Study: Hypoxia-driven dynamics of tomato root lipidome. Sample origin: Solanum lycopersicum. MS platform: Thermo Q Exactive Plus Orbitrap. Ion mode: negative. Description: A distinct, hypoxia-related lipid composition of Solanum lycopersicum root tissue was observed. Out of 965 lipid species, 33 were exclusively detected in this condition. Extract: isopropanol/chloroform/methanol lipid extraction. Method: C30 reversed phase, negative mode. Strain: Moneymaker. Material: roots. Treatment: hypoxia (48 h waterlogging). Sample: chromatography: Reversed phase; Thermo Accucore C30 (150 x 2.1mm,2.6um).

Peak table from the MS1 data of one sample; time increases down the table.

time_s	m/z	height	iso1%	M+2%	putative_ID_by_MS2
679	116.927	4.4e6	-	-
679	100.932	2.0e6	-	-
679	116.919	1.0e6	8	-
680	145.922	8.0e5	-	-
682	112.984	2.2e7	2	-
682	144.922	6.8e6	-	-
682	132.922	2.9e6	-	-
682	117.935	6.1e5	-	-
684	226.978	6.7e5	-	-
685	212.910	1.1e6	-	-
696	116.927	9.2e5	-	-
701	788.545	8.3e5	49	13	PC 33:2, C41H78NO8P [M+HCOO]-
701	826.560	1.5e7	50	13
703	800.545	4.7e6	49	13	PC 34:3, C42H78NO8P [M+HCOO]-
703	116.927	7.8e5	-	-
703	757.502	7.4e5	44	14
705	833.518	8.1e6	47	14	PI 34:2, C43H79O13P [M-H]-
706	821.542	9.6e5	48	15
707	742.548	6.0e5	49	12
712	695.466	8.2e5	47	-	PA 36:4, C39H69O8P [M-H]-
713	810.529	9.0e5	48	13
715	112.984	1.2e7	-	-
715	772.558	1.9e6	49	12	C42H78NO11-
718	115.919	3.2e6	-	-
718	116.927	1.7e6	-	-
721	383.353	1.2e6	25	4
732	738.508	1.5e7	46	11	PE 36:4, C41H74NO8P [M-H]-
733	712.492	6.7e6	42	10	PE 34:3, C39H72NO8P [M-H]-
735	745.502	4.9e6	42	12	PG 34:2, C40H75O10P [M-H]-
741	840.576	8.8e5	48	15
745	814.560	2.6e6	48	13	PC 35:3, C43H80NO8P [M+HCOO]-
747	847.534	2.7e6	49	14	PI 35:2, C44H81O13P [M-H]-
749	700.492	9.3e5	43	10	PE 33:2, C38H72NO8P [M-H]-
757	112.984	2.2e7	2	-
757	158.974	7.8e6	3	3
757	115.919	5.7e6	-	-
757	116.927	3.0e6	-	-
757	132.922	1.9e6	-	-
757	100.932	1.2e6	-	-
757	159.974	9.0e5	-	-
757	116.919	7.0e5	7	-
760	740.546	1.6e6	43	11
762	144.922	4.4e6	1	-
762	212.910	6.3e5	-	-
766	726.508	1.2e6	45	-	C40H74NO8P [M-H]-
770	116.927	9.6e5	-	-
779	802.560	1.5e7	47	13
779	759.518	1.1e6	-	-	PG 35:2, C41H77O10P [M-H]-
779	116.927	5.9e5	-	-
783	823.558	8.6e5	51	15
784	961.610	7.7e5	54	18
785	116.927	8.3e5	-	-
787	112.984	1.1e7	2	-
787	116.927	9.2e5	-	-
789	112.984	1.2e7	2	-
789	786.529	7.8e5	49	13
791	828.576	5.3e6	51	15
792	116.927	8.8e5	-	-
793	575.538	7.3e6	37	7
794	643.526	2.3e6	40	-
794	835.534	6.8e5	-	-	PI 34:1, C43H81O13P [M-H]-
795	112.984	1.3e7	2	-
795	689.516	7.2e5	47	14
797	671.466	7.3e5	45	10
798	116.927	1.5e6	-	-
804	115.919	2.4e6	-	-
806	115.919	2.8e6	-	-
811	721.502	1.1e6	43	12	PG 32:0, C38H75O10P [M-H]-
812	115.919	2.3e6	-	-
813	714.508	1.9e7	43	11	PE 34:2, C39H74NO8P [M-H]-
817	115.919	1.9e6	-	-
820	740.523	2.9e6	46	12	PE 36:3, C41H76NO8P [M-H]-
820	747.518	6.5e5	43	13	PG 34:1, C40H77O10P [M-H]-
822	816.576	4.7e6	49	14	PC 35:2, C43H82NO8P [M+HCOO]-
827	828.576	6.3e5	54	-
834	842.591	8.5e5	-	-
836	115.919	3.4e6	-	-
838	709.552	1.2e6	42	10
841	159.974	7.5e5	9	-
841	116.919	5.8e5	-	-
842	112.984	2.2e7	2	-
842	212.910	6.2e5	-	-
843	115.919	4.9e6	-	-
846	100.932	9.9e5	-	-
848	100.932	8.2e5	-	-
849	112.984	1.7e7	-	-
856	728.523	6.0e6	44	11	PE 35:2, C40H76NO8P [M-H]-
860	740.524	9.2e5	46	12	PE 36:3, C41H76NO8P [M-H]-
873	804.576	4.2e6	45	13
886	433.368	6.3e6	31	4	C28H49O3-
886	830.592	3.2e6	49	14	PC 36:2, C44H84NO8P [M+HCOO]-
889	115.919	3.2e6	-	-
890	547.361	8.5e5	33	7
893	159.975	7.7e5	-	-
895	212.910	1.1e6	-	-
895	226.978	7.3e5	5	-
895	145.922	6.8e5	9	-
895	158.974	7.8e6	3	3
895	115.919	6.6e6	0	6
895	144.922	5.7e6	1	1
895	116.927	3.5e6	-	-
895	132.922	2.3e6	-	-
895	100.932	1.5e6	-	-
895	159.975	9.0e5	9	1
895	116.919	7.5e5	8	15
904	115.919	2.3e6	-	-
907	716.524	2.1e6	40	10	PE 34:1, C39H76NO8P [M-H]-
907	742.539	7.3e5	45	12
909	830.591	3.0e6	49	15	PC 36:2, C44H84NO8P [M+HCOO]-
919	818.592	1.5e6	49	13
922	100.932	1.0e6	-	-
927	115.919	6.3e6	-	-
932	100.932	1.3e6	-	-
932	226.978	6.4e5	5	-
944	742.539	3.8e6	45	11
949	100.932	1.7e6	-	-
953	730.539	8.8e5	39	12	PE 35:1, C40H78NO8P [M-H]-
958	112.984	3.1e7	2	-
958	187.097	8.5e5	10	-
958	145.049	6.4e5	7	-
969	100.932	1.9e6	-	-
978	100.932	1.8e6	-	-
983	258.901	8.1e5	-	-
984	144.922	8.3e6	-	-
984	100.932	2.0e6	-	-
984	145.922	9.3e5	-	-
991	117.935	7.0e5	-	-
992	100.932	2.0e6	-	-
996	768.555	8.0e5	46	14	PE 38:3, C43H80NO8P [M-H]-
1005	113.987	6.2e5	-	-
1007	112.984	2.7e7	-	-
1007	832.607	1.5e6	50	13
1013	100.932	1.2e6	-	-
1018	100.932	1.5e6	-	-
1021	134.893	8.0e5	-	-
1025	100.932	1.6e6	-	-
1025	860.647	7.6e5	50	15	C47H90NO12-
1031	100.932	1.8e6	-	-
1034	100.932	1.9e6	-	-
1034	145.922	8.8e5	-	-
1037	100.932	1.9e6	-	-
1043	112.984	2.7e7	2	-
1046	858.623	7.7e5	55	18	PC 38:2, C46H88NO8P [M+HCOO]-
1060	651.536	1.5e6	46	11
1061	100.932	1.8e6	-	-
1066	258.901	1.0e6	-	-
1066	134.893	7.0e5	-	-
1077	113.987	6.2e5	-	-
1081	770.570	2.6e6	46	12
1091	132.922	3.4e6	-	-
1091	212.910	2.1e6	-	-
1092	115.919	9.7e6	1	6
1092	116.927	5.6e6	-	-
1092	100.932	2.1e6	-	-
1092	116.919	1.2e6	-	-
1092	145.922	9.5e5	-	-
1092	117.935	7.6e5	-	-
1095	100.932	1.9e6	-	-
1100	766.581	6.5e5	53	14
1101	698.594	5.7e5	51	12	C41H80NO7-
1110	842.591	1.1e6	54	15	C46H86NO10P [M-H]-
1126	100.932	1.7e6	-	-
1134	796.586	1.4e6	48	15	PE 40:3, C45H84NO8P [M-H]-
1136	112.984	2.6e7	2	-
1138	100.932	1.8e6	-	-
1141	226.978	1.4e6	5	-
1142	258.901	9.6e5	-	-
1144	113.987	6.1e5	-	-
1149	784.586	9.7e5	47	14	PE 39:2, C44H84NO8P [M-H]-
1155	683.603	6.9e5	25	5
1156	682.599	1.5e6	-	-
1156	750.587	1.4e6	48	-
1156	796.577	7.2e5	56	21
1158	100.932	2.0e6	-	-
1158	888.678	1.0e6	54	18	C49H94NO12-
1162	117.935	6.8e5	-	-
1163	159.975	1.3e6	-	-
1163	156.980	6.1e5	4	-
1164	158.974	1.2e7	-	-
1175	116.920	7.2e5	-	-
1183	886.654	1.4e6	56	-	PC 40:2, C48H92NO8P [M+HCOO]-
1184	100.932	8.4e5	-	-
1188	112.984	2.8e7	2	-
1189	113.987	5.8e5	-	-
1191	100.932	1.6e6	-	-
1196	100.932	1.7e6	-	-
1198	117.935	8.0e5	-	-
1200	212.910	1.8e6	-	-
1202	810.601	8.2e5	48	15	PE 41:3, C46H86NO8P [M-H]-
1204	113.987	5.7e5	-	-
1207	100.932	2.0e6	-	-
1207	159.975	1.2e6	-	-
1213	557.494	1.2e6	43	9
1217	798.602	4.2e6	50	13	PE 40:2, C45H86NO8P [M-H]-
1226	117.935	6.6e5	-	-
1226	764.602	6.3e5	51	14
1227	696.615	6.8e5	46	12
1227	144.922	6.7e6	-	-
1227	100.932	1.8e6	-	-
1228	145.922	7.8e5	11	-
1229	212.910	1.8e6	-	-
1229	116.919	9.3e5	-	-
1229	145.922	7.4e5	-	-
1232	226.978	1.2e6	5	1
1232	116.920	8.9e5	-	-
1232	113.988	5.7e5	-	-
1240	116.927	4.5e6	-	-
1240	100.932	1.6e6	-	-
1240	116.920	7.9e5	-	-
1240	117.935	5.8e5	-	-
1243	726.626	7.1e5	50	13	C43H84NO7-
1243	794.613	6.1e5	48	12
1246	116.920	7.3e5	-	-
1249	116.920	6.2e5	-	-
1262	100.932	1.0e6	-	-
1264	116.920	6.9e5	-	-
1264	100.932	1.3e6	-	-
1266	116.920	7.2e5	-	-
1268	100.932	1.5e6	-	-
1268	116.919	8.0e5	-	-
1268	113.988	6.6e5	-	-
1269	824.618	1.3e6	48	13	PE 42:3, C47H88NO8P [M-H]-
1270	571.510	8.9e5	45	10
1273	100.932	1.5e6	-	-
1273	113.988	5.8e5	-	-
1274	117.935	5.9e5	-	-
1276	100.932	1.4e6	-	-
1283	812.618	2.3e6	51	14	PE 41:2, C46H88NO8P [M-H]-
1289	116.920	6.3e5	-	-
1292	100.932	1.9e6	-	-
1293	116.927	5.2e6	0	2
1293	258.901	1.3e6	-	-
1293	824.608	9.4e5	56	20
1293	116.920	9.2e5	-	-
1293	134.893	8.8e5	-	-
1293	145.922	7.6e5	11	-
1294	117.935	6.7e5	-	-
1296	710.631	2.3e6	51	13	C43H84NO6-
1296	778.618	1.1e6	52	13
1307	116.920	7.4e5	-	-
1309	116.919	6.4e5	-	-
1311	113.988	5.8e5	-	-
1317	914.686	8.6e5	58	20	PC 42:2, C50H96NO8P [M+HCOO]-
1322	222.878	7.8e5	-	-
1322	117.935	6.6e5	-	-
1322	220.877	5.7e5	-	-
1323	134.893	7.2e5	-	-
1324	258.901	9.7e5	-	-
1327	113.988	5.8e5	-	-
1331	116.920	1.0e6	7	24
1333	117.927	6.0e5	-	-
1333	144.922	7.1e6	-	-
1333	117.935	7.1e5	-	-
1334	132.922	3.1e6	0	3
1334	212.910	2.0e6	-	-
1334	100.932	1.9e6	-	-
1334	226.978	1.4e6	5	-
1343	857.651	2.8e6	56	18
1349	826.633	3.3e6	52	14	PE 42:2, C47H90NO8P [M-H]-
1350	831.636	7.3e5	-	-
1360	100.932	1.4e6	-	-
1362	116.920	8.0e5	-	-
1363	724.646	5.9e5	47	15	C44H86NO6-
1364	116.927	4.5e6	-	-
1364	116.920	8.6e5	-	-
1365	117.935	6.2e5	-	-
1366	100.932	1.9e6	-	-
1367	159.975	1.2e6	9	1
1367	116.920	1.1e6	7	16
1368	158.974	1.1e7	3	3
1368	115.919	9.1e6	-	-
1368	144.922	7.4e6	-	-
1368	116.927	5.5e6	-	-
1368	132.922	3.2e6	-	-
1368	212.910	2.3e6	-	-
1368	226.978	1.6e6	5	1
1368	145.922	8.3e5	-	-
1368	117.935	7.6e5	-	-
1368	117.927	6.1e5	8	4
1372	100.932	1.8e6	-	-
1385	871.667	8.8e5	58	17
1389	857.651	1.5e6	59	20
1389	845.651	6.1e5	60	16
1400	116.920	6.0e5	-	-
1400	100.932	1.3e6	-	-
1403	115.919	6.8e6	-	-
1403	116.927	4.2e6	-	-
1403	132.922	2.4e6	-	-
1403	212.910	1.8e6	-	-
1403	159.975	1.0e6	9	-
1403	116.920	7.9e5	8	-
1403	117.935	5.9e5	-	-
1405	144.922	5.4e6	1	-
1405	145.922	6.3e5	-	-
1405	158.974	8.5e6	3	3
1405	226.978	1.4e6	5	1
1405	113.988	6.6e5	-	-
1410	840.649	1.0e6	53	16	PE 43:2, C48H92NO8P [M-H]-
1415	116.919	6.2e5	-	-
1420	115.919	6.1e6	-	-
1420	116.927	3.9e6	-	-
1420	226.978	1.6e6	-	-
1420	100.932	1.3e6	-	-
1420	116.920	7.3e5	-	-
1429	859.667	2.0e6	57	18
1437	116.919	6.3e5	-	-
1440	248.960	5.7e5	6	-
1440	113.987	6.1e5	-	-
1444	212.910	2.3e6	-	-
1446	116.919	7.3e5	9	18
1446	117.935	5.7e5	-	-
1449	115.919	6.9e6	-	-
1449	116.927	4.5e6	-	-
1450	144.922	5.8e6	-	-
1450	159.975	9.0e5	9	-
1450	145.922	6.6e5	11	2
1451	158.974	8.4e6	3	3
1451	132.922	2.5e6	-	-
1451	226.978	2.3e6	5	-
1451	100.932	1.5e6	-	-
1451	116.919	8.6e5	-	-
1451	113.988	6.5e5	-	-
1460	885.683	7.2e5	57	19
1462	854.664	9.4e5	56	16	C49H94NO8P [M-H]-
1462	873.683	6.7e5	58	17
1467	665.588	5.8e5	54	14
1468	100.932	1.0e6	-	-
1471	116.927	4.1e6	-	-
1473	116.919	6.8e5	-	-
1475	116.920	6.8e5	-	-
1483	627.572	6.0e5	51	13
1486	158.974	7.6e6	3	3
1486	144.922	4.8e6	-	-
1486	212.910	2.6e6	-	-
1486	132.922	2.2e6	-	-
1486	100.932	1.4e6	-	-
1486	116.920	7.6e5	8	-
1486	113.987	7.4e5	-	-
1486	145.922	5.7e5	-	-
1487	115.919	6.5e6	-	-
1487	116.927	4.3e6	-	-
1487	226.978	2.5e6	5	-
1487	159.975	8.8e5	-	-
1497	248.960	9.4e5	4	-
1497	258.901	6.9e5	-	-
1519	641.588	3.7e6	47	12
1521	116.919	6.8e5	-	-
1526	248.960	9.0e5	4	-
1527	212.910	2.7e6	-	-
1531	226.978	2.7e6	4	1
1531	116.920	6.4e5	-	-
1532	116.927	4.5e6	-	-
1532	258.901	8.1e5	-	-
1532	113.987	6.8e5	-	-
1534	134.893	7.5e5	-	-
1538	113.987	6.1e5	-	-
1540	655.603	6.8e5	46	14
1544	113.987	5.8e5	-	-
1547	258.901	5.7e5	-	-
1548	212.910	2.4e6	-	-
1548	100.932	1.1e6	-	-
1548	113.987	7.0e5	-	-
1548	116.919	6.0e5	-	-
1554	197.962	1.1e6	2	-
1554	180.972	9.3e5	-	-
1556	271.016	1.1e6	-	-
1559	248.960	4.3e6	4	1
1566	134.893	7.8e5	-	-
1574	113.987	6.1e5	-	-
1575	669.619	8.1e5	50	12
1582	226.978	3.1e6	-	-
1583	113.987	6.6e5	-	-
1589	248.960	4.9e6	-	-
1590	271.016	1.3e6	6	-
1592	197.962	1.4e6	2	1
1593	180.972	1.2e6	-	-
1593	222.878	6.4e5	-	-
1597	941.745	1.2e6	63	20
1608	248.960	3.7e6	4	-
1608	197.962	1.1e6	2	-
1618	116.927	2.9e6	-	-
1619	697.650	1.2e6	53	13
1621	955.760	6.5e5	62	22
1624	248.960	6.8e6	5	1
1624	197.962	1.4e6	2	1
1624	180.972	7.1e5	3	-
1628	943.761	7.0e5	67	24
1632	100.932	6.8e5	-	-
1632	113.987	6.4e5	-	-
1637	116.927	2.2e6	-	-
1637	271.016	1.6e6	6	1
1643	969.776	1.1e6	66	21
1649	100.932	5.9e5	-	-
1657	725.682	7.7e5	58	19
1673	113.987	6.8e5	-	-
1675	100.932	7.0e5	-	-
1677	116.927	2.9e6	-	-
1683	895.849	7.4e5	61	22
1683	113.987	6.2e5	-	-
1697	116.927	2.8e6	-	-
